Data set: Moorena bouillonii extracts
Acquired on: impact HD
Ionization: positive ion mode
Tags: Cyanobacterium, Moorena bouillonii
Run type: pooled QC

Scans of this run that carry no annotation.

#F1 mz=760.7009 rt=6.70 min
73.0127 <0.03>; 147.0406 <0.03>; 149.0225 <0.05>; 167.0350 <0.05>
221.0678 <0.04>; 225.0275 <0.05>; 239.0784 <0.09>; 281.0401 <0.06>
282.0352 <0.02>; 283.0372 <0.02>; 299.0499 <0.24>; 300.0515 <0.09>
301.0497 <0.04>; 341.0117 <0.05>; 342.0102 <0.02>; 344.9702 <0.02>
355.0614 <0.07>; 359.0234 <0.09>; 360.0227 <0.04>; 361.0175 <0.03>
415.0309 <0.05>; 416.0312 <0.04>; 417.0289 <0.02>; 429.0849 <0.05>
430.0877 <0.04>; 475.0078 <0.02>; 503.0973 <0.04>; 599.5775 <0.03>
641.6231 <0.12>; 642.6285 <0.07>; 718.6646 <0.02>; 757.6005 <0.02>
757.6512 <0.02>; 757.7487 <0.02>; 758.6948 <0.08>; 760.7003 <1.00>

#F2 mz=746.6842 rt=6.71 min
105.0396 <0.02>; 197.0600 <0.01>; 585.5599 <0.04>; 586.5633 <0.03>
614.5941 <0.02>; 627.6064 <0.17>; 628.6084 <0.09>; 656.6387 <0.01>
664.0441 <0.01>; 704.6315 <0.04>; 743.5729 <0.02>; 743.6396 <0.02>
743.7264 <0.04>; 744.7349 <0.10>; 746.6860 <1.00>

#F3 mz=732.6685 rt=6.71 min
117.0428 <0.02>; 123.0151 <0.01>; 153.0650 <0.02>; 155.0851 <0.01>
571.5421 <0.05>; 572.5479 <0.02>; 613.5909 <0.18>; 614.5975 <0.06>
642.6266 <0.01>; 690.6096 <0.02>; 691.6196 <0.02>; 692.6341 <0.01>
729.5662 <0.03>; 729.7102 <0.06>; 730.7191 <0.11>; 732.6700 <1.00>

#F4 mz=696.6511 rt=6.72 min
309.2625 <0.02>; 311.2840 <1.00>; 312.2874 <0.20>; 313.2903 <0.03>
572.5580 <0.02>; 694.6074 <0.02>; 694.7153 <0.03>; 696.6521 <0.20>

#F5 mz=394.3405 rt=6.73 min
134.0717 <0.17>; 135.0743 <0.01>; 149.0004 <0.01>; 322.2437 <0.04>
323.2489 <0.03>; 324.2523 <0.01>; 394.3401 <1.00>

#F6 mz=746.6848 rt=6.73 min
105.0398 <0.02>; 121.0379 <0.01>; 149.0223 <0.01>; 261.2391 <0.01>
299.0531 <0.01>; 585.5653 <0.04>; 586.5612 <0.02>; 613.5956 <0.02>
625.5905 <0.02>; 627.6075 <0.17>; 628.6134 <0.06>; 629.6199 <0.02>
664.0288 <0.02>; 664.5361 <0.01>; 680.7103 <0.01>; 704.6364 <0.02>
705.6330 <0.02>; 742.7286 <0.01>; 743.6013 <0.01>; 743.7216 <0.05>
744.7385 <0.12>; 746.6844 <1.00>

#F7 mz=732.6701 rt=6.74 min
105.0401 <0.02>; 211.0762 <0.02>; 401.2812 <0.02>; 445.3681 <0.02>
571.5397 <0.03>; 611.5746 <0.02>; 613.5931 <0.21>; 614.5951 <0.05>
690.6273 <0.04>; 691.6168 <0.01>; 692.6355 <0.02>; 729.5954 <0.02>
729.6517 <0.02>; 729.7121 <0.03>; 730.5971 <0.02>; 730.7246 <0.18>
732.6693 <1.00>

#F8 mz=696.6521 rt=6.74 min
190.8807 <0.06>; 209.0634 <0.03>; 309.2726 <0.02>; 311.2840 <1.00>
312.2885 <0.23>; 313.2936 <0.03>; 693.6739 <0.02>; 694.6241 <0.03>
694.7269 <0.05>; 696.6500 <0.24>

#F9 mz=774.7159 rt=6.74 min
123.0138 <0.03>; 137.0341 <0.02>; 167.0340 <0.03>; 181.0687 <0.02>
223.0472 <0.07>; 224.0476 <0.02>; 225.0248 <0.02>; 239.0790 <0.02>
281.0375 <0.02>; 282.0385 <0.03>; 284.9971 <0.04>; 286.0030 <0.02>
297.0723 <0.02>; 299.0502 <0.08>; 341.0121 <0.03>; 355.0626 <0.23>
356.0657 <0.09>; 357.0572 <0.03>; 359.0190 <0.13>; 360.0203 <0.02>
361.0237 <0.02>; 371.0920 <0.07>; 372.0913 <0.04>; 373.0921 <0.02>
429.0844 <0.07>; 430.0837 <0.03>; 437.1865 <0.02>; 641.6232 <0.02>
655.6402 <0.10>; 656.6375 <0.03>; 771.5640 <0.02>; 771.6100 <0.02>
771.6833 <0.03>; 772.7013 <0.06>; 772.7830 <0.05>; 774.7155 <1.00>

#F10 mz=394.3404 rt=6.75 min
134.0717 <0.14>; 135.0756 <0.01>; 282.2120 <0.01>; 322.2419 <0.03>
323.2513 <0.04>; 324.2535 <0.01>; 394.3401 <1.00>

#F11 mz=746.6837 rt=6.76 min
105.0426 <0.02>; 124.0956 <0.01>; 133.0757 <0.01>; 300.0473 <0.02>
301.0473 <0.02>; 558.0071 <0.01>; 585.5594 <0.04>; 613.5955 <0.02>
627.6060 <0.17>; 628.6171 <0.04>; 656.6367 <0.02>; 704.6426 <0.02>
705.6324 <0.02>; 743.6371 <0.01>; 743.7259 <0.05>; 744.5633 <0.01>
744.6751 <0.06>; 744.7372 <0.12>; 746.6857 <1.00>

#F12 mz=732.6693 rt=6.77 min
105.0402 <0.02>; 123.0162 <0.03>; 197.0603 <0.02>; 433.4026 <0.02>
477.3519 <0.02>; 571.5452 <0.05>; 572.5341 <0.02>; 572.5674 <0.02>
613.5912 <0.31>; 614.5934 <0.10>; 641.6246 <0.02>; 642.6183 <0.02>
690.6192 <0.02>; 692.6429 <0.02>; 729.5861 <0.03>; 729.6946 <0.06>
730.6009 <0.02>; 730.7229 <0.21>; 732.6672 <1.00>

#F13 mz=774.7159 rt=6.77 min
91.0244 <0.02>; 137.0316 <0.03>; 149.0211 <0.03>; 167.0338 <0.03>
168.0327 <0.02>; 223.0477 <0.19>; 224.0491 <0.04>; 225.0320 <0.04>
266.9896 <0.04>; 281.0375 <0.08>; 284.9973 <0.15>; 297.0705 <0.07>
299.0518 <0.27>; 300.0508 <0.09>; 301.0457 <0.05>; 302.9978 <0.03>
341.0084 <0.04>; 355.0613 <0.53>; 356.0623 <0.12>; 357.0600 <0.05>
359.0205 <0.25>; 360.0223 <0.04>; 371.0954 <0.17>; 372.0920 <0.03>
373.0849 <0.04>; 429.0873 <0.13>; 430.0814 <0.04>; 445.1151 <0.04>
641.6141 <0.03>; 655.6351 <0.11>; 656.6464 <0.03>; 771.5997 <0.02>
771.6823 <0.03>; 772.6946 <0.08>; 772.7335 <0.08>; 774.7170 <1.00>

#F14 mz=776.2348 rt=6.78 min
73.0142 <0.05>; 149.0238 <0.06>; 167.0352 <0.06>; 223.0464 <0.17>
224.0472 <0.05>; 225.0291 <0.12>; 266.9869 <0.06>; 281.0376 <0.06>
284.9978 <0.19>; 297.0703 <0.05>; 299.0489 <0.32>; 300.0529 <0.08>
301.0543 <0.05>; 341.0059 <0.06>; 342.0060 <0.05>; 355.0621 <0.72>
356.0638 <0.21>; 357.0610 <0.13>; 358.0557 <0.05>; 359.0206 <0.22>
360.0198 <0.09>; 361.0196 <0.04>; 371.0945 <0.22>; 372.0925 <0.09>
373.0793 <0.05>; 415.0298 <0.05>; 429.0880 <0.15>; 430.0835 <0.07>
431.0824 <0.04>; 445.1136 <0.06>; 641.6194 <0.05>; 655.6413 <0.09>
656.6414 <0.05>; 772.7023 <0.04>; 773.7299 <0.06>; 774.7144 <1.00>

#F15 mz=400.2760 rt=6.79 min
397.3563 <0.05>; 400.2752 <1.00>

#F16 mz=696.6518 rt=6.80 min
283.2552 <0.02>; 311.2846 <1.00>; 312.2884 <0.22>; 313.2663 <0.02>
694.6240 <0.05>; 694.7345 <0.02>; 696.6511 <0.23>

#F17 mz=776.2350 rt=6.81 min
73.0126 <0.05>; 149.0250 <0.05>; 167.0342 <0.13>; 223.0479 <0.24>
224.0510 <0.05>; 225.0282 <0.10>; 266.9855 <0.07>; 281.0379 <0.09>
284.9978 <0.18>; 285.9976 <0.04>; 286.9966 <0.04>; 297.0755 <0.04>
299.0507 <0.42>; 300.0537 <0.09>; 301.0493 <0.04>; 341.0096 <0.07>
355.0616 <0.79>; 356.0636 <0.18>; 357.0609 <0.13>; 358.0603 <0.04>
359.0214 <0.23>; 360.0215 <0.14>; 371.0917 <0.27>; 372.0970 <0.06>
373.0888 <0.05>; 429.0827 <0.15>; 430.0853 <0.05>; 445.1159 <0.07>
446.1149 <0.06>; 641.6307 <0.05>; 655.6476 <0.13>; 656.6479 <0.06>
772.6848 <0.04>; 772.7738 <0.04>; 773.6975 <0.08>; 774.7144 <1.00>

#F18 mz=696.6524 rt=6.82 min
95.0558 <0.02>; 190.8820 <0.02>; 309.2715 <0.03>; 311.2842 <1.00>
312.2872 <0.19>; 694.6382 <0.04>; 694.7244 <0.05>; 696.6522 <0.23>

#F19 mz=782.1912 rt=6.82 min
137.0318 <0.04>; 223.0489 <0.05>; 225.0374 <0.04>; 281.0374 <0.06>
285.9998 <0.04>; 299.0511 <0.05>; 300.0526 <0.09>; 301.0516 <0.05>
341.0064 <0.04>; 343.0038 <0.04>; 355.0607 <0.14>; 356.0637 <0.12>
357.0574 <0.12>; 358.0612 <0.08>; 359.0213 <0.07>; 360.0200 <0.07>
361.0184 <0.07>; 372.0948 <0.08>; 373.0891 <0.11>; 375.0834 <0.05>
430.0867 <0.04>; 432.0878 <0.04>; 600.5852 <0.04>; 641.6302 <0.05>
745.6140 <0.04>; 778.5432 <0.05>; 778.7089 <0.24>; 779.5515 <0.13>
779.7186 <0.16>; 780.5582 <0.04>; 780.6908 <0.08>; 782.1913 <1.00>

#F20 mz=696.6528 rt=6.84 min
190.8829 <0.03>; 311.2845 <1.00>; 312.2874 <0.23>; 313.2928 <0.05>
694.6344 <0.04>; 694.7226 <0.05>; 696.6524 <0.25>

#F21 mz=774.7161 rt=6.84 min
147.0437 <0.02>; 223.0439 <0.06>; 285.0014 <0.05>; 297.0713 <0.03>
299.0493 <0.07>; 300.0500 <0.04>; 341.0112 <0.02>; 355.0623 <0.18>
356.0626 <0.11>; 357.0609 <0.06>; 359.0181 <0.08>; 360.0204 <0.02>
361.0180 <0.02>; 371.0919 <0.08>; 372.0906 <0.05>; 429.0858 <0.06>
437.1999 <0.03>; 446.1132 <0.03>; 641.6219 <0.03>; 655.6384 <0.09>
656.6552 <0.04>; 732.6666 <0.02>; 758.6117 <0.03>; 771.6992 <0.04>
772.6871 <0.08>; 772.7532 <0.10>; 774.7156 <1.00>

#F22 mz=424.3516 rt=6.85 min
114.1012 <0.19>; 115.1044 <0.03>; 121.0372 <0.03>; 139.0880 <0.03>
181.0654 <0.03>; 200.0893 <0.12>; 221.0931 <0.03>; 227.0728 <0.03>
237.0967 <0.04>; 240.1187 <0.03>; 312.2202 <1.00>; 313.2238 <0.30>
352.2511 <0.03>; 365.1679 <0.03>; 422.3028 <0.03>; 424.3514 <0.32>

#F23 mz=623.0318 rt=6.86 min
269.9242 <0.04>; 289.9317 <0.06>; 290.9162 <0.04>; 331.9449 <0.10>
333.9392 <0.04>; 351.9521 <0.07>; 393.9644 <0.19>; 395.9593 <0.04>
413.9719 <0.13>; 415.9670 <0.11>; 455.9832 <0.19>; 457.9780 <0.05>
475.9905 <0.21>; 477.9859 <0.33>; 478.9807 <0.04>; 540.0043 <0.88>
541.0066 <0.10>; 558.0155 <0.29>; 623.0315 <1.00>

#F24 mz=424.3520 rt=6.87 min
114.0998 <0.10>; 200.0894 <0.13>; 209.0634 <0.02>; 240.1254 <0.04>
312.2213 <1.00>; 313.2258 <0.16>; 314.2305 <0.04>; 352.2561 <0.05>
424.3510 <0.31>

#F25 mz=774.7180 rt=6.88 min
95.0539 <0.02>; 123.0165 <0.03>; 223.0474 <0.03>; 299.0471 <0.03>
355.0621 <0.10>; 359.0201 <0.02>; 371.0960 <0.05>; 613.5886 <0.02>
655.6431 <0.11>; 656.6453 <0.03>; 711.6766 <0.02>; 771.6199 <0.03>
771.6779 <0.04>; 772.6992 <0.09>; 774.7156 <1.00>

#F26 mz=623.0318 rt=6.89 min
289.9316 <0.06>; 290.9159 <0.05>; 291.9248 <0.04>; 329.9472 <0.03>
331.9447 <0.10>; 333.9406 <0.03>; 351.9514 <0.07>; 353.9468 <0.04>
373.9550 <0.03>; 393.9630 <0.21>; 413.9706 <0.13>; 415.9658 <0.11>
455.9831 <0.16>; 457.9797 <0.05>; 475.9893 <0.17>; 477.9856 <0.32>
478.9826 <0.04>; 540.0044 <0.78>; 541.0063 <0.09>; 558.0151 <0.23>
623.0312 <1.00>

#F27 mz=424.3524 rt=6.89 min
114.1025 <0.11>; 123.0154 <0.04>; 157.0779 <0.03>; 179.0493 <0.03>
200.0897 <0.17>; 201.0925 <0.03>; 223.0772 <0.04>; 237.0941 <0.04>
312.2218 <1.00>; 313.2259 <0.24>; 314.2274 <0.03>; 352.2529 <0.06>
424.3523 <0.19>

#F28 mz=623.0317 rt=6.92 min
269.9239 <0.04>; 289.9312 <0.07>; 291.9279 <0.04>; 329.9485 <0.04>
331.9440 <0.11>; 333.9397 <0.04>; 351.9514 <0.08>; 373.9592 <0.04>
393.9638 <0.22>; 395.9597 <0.04>; 413.9702 <0.12>; 415.9673 <0.13>
455.9839 <0.16>; 457.9783 <0.05>; 475.9897 <0.18>; 477.9856 <0.31>
540.0038 <0.83>; 541.0064 <0.10>; 558.0151 <0.27>; 623.0314 <1.00>

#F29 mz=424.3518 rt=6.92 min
114.0996 <0.13>; 121.0378 <0.03>; 139.0500 <0.02>; 164.0836 <0.03>
165.0940 <0.02>; 200.0887 <0.11>; 201.0914 <0.08>; 235.1146 <0.02>
237.0919 <0.04>; 312.2214 <1.00>; 313.2256 <0.21>; 314.2277 <0.07>
352.2541 <0.03>; 353.2538 <0.02>; 424.3507 <0.26>

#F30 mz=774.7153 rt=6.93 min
69.0360 <0.02>; 105.0439 <0.03>; 163.0871 <0.02>; 225.0229 <0.02>
237.0923 <0.03>; 284.9948 <0.02>; 297.0635 <0.02>; 299.0479 <0.04>
355.0614 <0.03>; 359.0255 <0.02>; 360.0194 <0.02>; 386.2577 <0.02>
641.6276 <0.03>; 655.6342 <0.10>; 656.6481 <0.06>; 771.5630 <0.03>
771.6801 <0.04>; 772.4968 <0.02>; 772.6963 <0.07>; 772.7408 <0.06>
774.7147 <1.00>

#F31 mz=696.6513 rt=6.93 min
190.8813 <0.05>; 311.2845 <1.00>; 312.2884 <0.26>; 313.2902 <0.03>
329.1533 <0.02>; 527.2496 <0.03>; 535.2867 <0.02>; 647.4173 <0.03>
694.6378 <0.02>; 694.7314 <0.03>; 696.6528 <0.26>

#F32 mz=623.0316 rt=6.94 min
125.9659 <0.04>; 269.9255 <0.04>; 287.9357 <0.05>; 289.9318 <0.05>
290.9154 <0.04>; 331.9444 <0.11>; 351.9517 <0.08>; 353.9471 <0.05>
373.9565 <0.04>; 393.9636 <0.20>; 395.9611 <0.05>; 413.9704 <0.13>
415.9659 <0.12>; 455.9830 <0.17>; 457.9787 <0.06>; 475.9904 <0.21>
477.9858 <0.34>; 478.9812 <0.04>; 540.0041 <0.88>; 541.0072 <0.10>
558.0145 <0.29>; 559.0182 <0.04>; 623.0317 <1.00>

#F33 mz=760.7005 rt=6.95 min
149.0235 <0.02>; 167.0328 <0.03>; 181.0626 <0.02>; 221.0681 <0.02>
225.0283 <0.04>; 239.0773 <0.04>; 283.0441 <0.02>; 299.0518 <0.11>
300.0484 <0.04>; 303.2194 <0.01>; 341.0085 <0.02>; 341.1483 <0.02>
344.9663 <0.02>; 356.0639 <0.02>; 357.0701 <0.01>; 359.0239 <0.02>
415.0211 <0.02>; 599.5692 <0.03>; 627.6109 <0.02>; 640.6772 <0.02>
641.6263 <0.16>; 642.6265 <0.08>; 718.6587 <0.02>; 757.4653 <0.02>
757.5768 <0.02>; 757.6347 <0.03>; 757.7006 <0.02>; 757.7541 <0.04>
758.5736 <0.02>; 758.6908 <0.06>; 758.7418 <0.05>; 760.6996 <1.00>

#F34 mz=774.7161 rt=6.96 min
109.0737 <0.02>; 121.0384 <0.02>; 149.0217 <0.02>; 156.1140 <0.02>
297.0713 <0.02>; 299.0516 <0.04>; 355.0591 <0.02>; 360.0197 <0.02>
641.6215 <0.03>; 655.6358 <0.14>; 656.6383 <0.06>; 771.5616 <0.03>
771.6253 <0.03>; 772.5803 <0.02>; 772.6851 <0.05>; 772.7338 <0.05>
772.7694 <0.07>; 774.7131 <1.00>

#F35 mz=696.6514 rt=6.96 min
95.0546 <0.02>; 190.8812 <0.03>; 311.2838 <1.00>; 312.2869 <0.20>
313.2921 <0.04>; 572.5432 <0.02>; 694.7217 <0.03>; 696.6503 <0.25>

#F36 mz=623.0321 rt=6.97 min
269.9246 <0.03>; 289.9317 <0.06>; 331.9451 <0.09>; 351.9525 <0.07>
353.9472 <0.04>; 373.9576 <0.03>; 393.9645 <0.19>; 413.9705 <0.12>
415.9668 <0.11>; 455.9835 <0.15>; 457.9808 <0.05>; 475.9910 <0.18>
477.9855 <0.31>; 540.0042 <0.81>; 541.0073 <0.10>; 558.0152 <0.27>
623.0314 <1.00>

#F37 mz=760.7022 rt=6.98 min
121.0354 <0.01>; 123.0163 <0.01>; 135.0915 <0.01>; 221.0639 <0.01>
225.0263 <0.02>; 239.0789 <0.02>; 251.1093 <0.01>; 275.2612 <0.02>
281.0463 <0.02>; 299.0482 <0.03>; 300.0461 <0.01>; 355.0624 <0.02>
359.0180 <0.03>; 415.0292 <0.02>; 430.0800 <0.01>; 503.0922 <0.02>
599.5763 <0.04>; 627.6091 <0.01>; 640.6104 <0.01>; 641.6262 <0.15>
642.6208 <0.04>; 643.6207 <0.01>; 670.6613 <0.02>; 718.6506 <0.02>
757.5933 <0.02>; 757.7440 <0.05>; 758.6129 <0.02>; 758.6835 <0.05>
758.7469 <0.08>; 760.7015 <1.00>

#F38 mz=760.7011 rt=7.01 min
105.0416 <0.02>; 122.0699 <0.02>; 163.1261 <0.01>; 281.0357 <0.02>
299.0523 <0.02>; 359.0217 <0.01>; 599.5704 <0.02>; 641.6219 <0.14>
642.6262 <0.09>; 670.6467 <0.01>; 718.6606 <0.01>; 757.5771 <0.01>
757.6257 <0.03>; 757.7026 <0.01>; 757.7518 <0.02>; 758.6825 <0.06>
758.7501 <0.07>; 760.6989 <1.00>

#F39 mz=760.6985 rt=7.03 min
209.0612 <0.01>; 299.0538 <0.02>; 344.9686 <0.01>; 415.0277 <0.02>
599.5774 <0.03>; 641.6259 <0.16>; 642.6271 <0.07>; 643.6354 <0.02>
757.5818 <0.02>; 757.6545 <0.02>; 757.7253 <0.03>; 758.6019 <0.01>
758.6848 <0.07>; 758.7562 <0.08>; 760.6992 <1.00>

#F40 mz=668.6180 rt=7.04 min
173.0385 <0.02>; 191.0487 <0.02>; 283.2513 <0.85>; 284.2533 <0.12>
284.8018 <0.03>; 311.2850 <1.00>; 312.2874 <0.15>; 335.1722 <0.02>
650.5544 <0.07>; 651.5557 <0.05>; 665.4644 <0.03>; 665.5323 <0.03>
666.6003 <0.07>; 666.6918 <0.05>; 668.6196 <0.33>
